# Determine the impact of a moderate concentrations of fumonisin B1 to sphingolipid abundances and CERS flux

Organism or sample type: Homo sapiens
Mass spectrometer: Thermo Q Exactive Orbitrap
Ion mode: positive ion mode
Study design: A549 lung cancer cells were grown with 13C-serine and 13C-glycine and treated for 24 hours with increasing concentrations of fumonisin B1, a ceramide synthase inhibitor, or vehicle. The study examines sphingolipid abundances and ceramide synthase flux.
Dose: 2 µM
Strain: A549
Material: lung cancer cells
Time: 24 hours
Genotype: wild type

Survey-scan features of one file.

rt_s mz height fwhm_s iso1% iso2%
829 844.681 6.8e6 11 51 13
834 906.262 9.9e6 5 87 80
836 870.697 8.9e6 10 58 16
836 640.589 4.5e6 7 44 9
836 605.552 3.4e6 7 43 8
836 645.544 3.0e6 7 41 8
837 819.724 3.8e6 8 42 11
841 650.637 5.1e6 6 40 5
841 668.647 2.5e6 5 40 7
841 648.630 3.0e6 6 62 -
841 690.629 2.2e6 5 39 9
843 831.725 2.6e6 9 46 11
843 829.718 2.2e6 9 - -
843 896.713 2.1e6 16 55 17
848 920.713 2.2e6 8 57 18
864 536.578 2.5e6 6 37 7
869 634.641 1.5e7 6 41 8
869 652.652 1.0e7 6 43 9
869 632.635 7.7e6 6 - -
869 674.634 7.2e6 6 37 9
869 650.645 5.3e6 6 66 -
869 633.638 5.2e6 6 - -
869 672.627 3.7e6 6 60 -
870 980.279 8.2e6 6 97 84
870 845.739 2.6e6 9 45 15
870 1390.977 2.6e6 8 87 -
870 843.732 2.2e6 9 - -
872 846.696 1.9e6 10 54 16
877 565.604 4.7e6 6 39 7
882 872.712 5.4e6 15 55 15
882 1416.993 3.1e6 8 85 38
886 647.459 9.3e6 6 46 10
888 898.727 4.9e6 12 58 17
891 880.719 4.1e6 11 63 20
896 1443.009 2.0e6 8 90 -
898 794.724 2.5e6 14 52 15
899 868.740 3.1e6 11 59 20
914 1054.298 6.4e6 6 106 98
914 1423.963 3.1e6 10 84 -
916 1419.009 6.6e6 11 87 41
930 894.755 8.6e6 13 59 20
930 1445.024 7.8e6 10 89 43
930 1449.979 3.4e6 10 91 39
930 968.771 2.9e6 11 68 27
930 820.740 2.9e6 34 62 19
933 874.727 2.1e6 12 57 16
946 900.743 3.3e6 13 57 18
947 1471.040 2.6e6 12 92 44
957 1421.024 2.6e6 10 89 41
963 994.787 2.4e6 12 70 26
964 920.771 4.3e6 32 63 -
966 1128.317 6.3e6 7 105 104
967 369.352 6.4e6 13 29 5
968 714.619 1.3e7 12 54 14
968 719.574 4.2e6 13 - -
970 720.577 2.1e6 13 - -
970 1451.994 2.9e6 14 - -
973 1447.039 6.6e6 13 93 40
973 1452.998 2.7e6 13 50 -
975 540.504 3.5e6 11 36 -
975 813.771 3.2e7 12 56 15
975 818.726 4.8e6 12 53 -
978 846.755 2.3e6 41 - -
989 1474.059 2.4e6 13 48 16
989 971.791 1.9e6 15 - -
991 896.772 3.0e6 19 63 18
991 970.787 2.9e6 16 - -
991 1473.056 2.7e6 13 - -
993 376.396 3.8e6 13 - -
993 647.647 2.3e6 13 45 12
994 652.603 2.1e6 13 - -
1001 640.604 2.0e6 15 - -
1003 369.352 4.7e6 20 29 -
1003 645.559 2.2e6 14 - -
1009 690.619 3.4e6 13 51 -
1010 1423.040 2.4e6 8 87 43
1030 1202.337 4.2e6 8 114 -
1037 796.740 3.6e6 14 56 -
1048 716.635 2.6e6 15 53 15
1055 731.693 8.8e6 10 49 12
